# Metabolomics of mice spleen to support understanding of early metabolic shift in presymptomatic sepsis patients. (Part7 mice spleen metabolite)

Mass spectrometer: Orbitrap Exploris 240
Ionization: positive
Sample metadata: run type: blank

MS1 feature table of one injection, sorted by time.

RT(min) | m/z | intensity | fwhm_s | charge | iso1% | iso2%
9.64 | 768.478 | 2.3e5 | 3 | - | - | -
9.64 | 320.243 | 1.8e5 | 6 | - | - | -
9.64 | 87.085 | 1.1e5 | 5 | - | - | -
9.64 | 661.312 | 9.8e4 | 11 | - | - | -
9.65 | 579.426 | 1.8e5 | 12 | - | - | -
9.65 | 258.214 | 9.8e4 | 7 | - | - | -
9.65 | 134.959 | 9.7e4 | 12 | - | - | -
9.65 | 223.169 | 9.7e4 | 9 | - | - | -
9.66 | 443.241 | 1.5e5 | 3 | - | - | -
9.66 | 129.055 | 9.9e4 | 4 | - | - | -
9.66 | 149.961 | 9.0e4 | 6 | - | - | -
9.66 | 120.102 | 8.8e4 | 14 | - | - | -
9.67 | 375.290 | 4.3e5 | 5 | 2 | 47 | -
9.67 | 387.274 | 1.8e5 | 5 | - | - | -
9.68 | 227.164 | 2.4e5 | 6 | - | - | -
9.68 | 199.133 | 1.7e5 | 4 | - | - | -
9.68 | 366.777 | 1.7e5 | 3 | - | - | -
9.68 | 701.409 | 1.2e5 | 10 | - | - | -
9.69 | 397.304 | 3.6e5 | 4 | 2 | 52 | -
9.69 | 325.178 | 2.3e5 | 7 | - | - | -
9.69 | 121.101 | 1.3e5 | 16 | - | - | -
9.70 | 139.112 | 1.9e5 | 6 | - | - | -
9.70 | 301.216 | 1.8e5 | 3 | - | - | -
9.70 | 332.279 | 1.4e5 | 5 | - | - | -
9.70 | 282.883 | 9.5e4 | 20 | - | - | -
9.70 | 150.027 | 8.5e4 | 7 | - | - | -
9.72 | 593.442 | 2.8e5 | 19 | 2 | 82 | -
9.72 | 319.267 | 1.4e5 | 5 | - | - | -
9.72 | 420.319 | 1.1e5 | 6 | - | - | -
9.72 | 746.564 | 9.5e4 | 7 | - | - | -
9.73 | 177.112 | 2.1e5 | 3 | - | - | -
9.73 | 70.073 | 1.1e5 | 6 | - | - | -
9.73 | 198.185 | 9.7e4 | 17 | - | - | -
9.73 | 89.085 | 8.8e4 | 16 | - | - | -
9.75 | 372.347 | 4.0e5 | 4 | 1 | 23 | -
9.75 | 310.207 | 3.3e5 | 7 | - | - | -
9.75 | 496.306 | 2.5e5 | 9 | - | - | -
9.75 | 394.329 | 2.3e5 | 3 | - | - | -
9.75 | 557.413 | 1.7e5 | 9 | 2 | 63 | -
9.75 | 71.049 | 1.0e5 | 3 | - | - | -
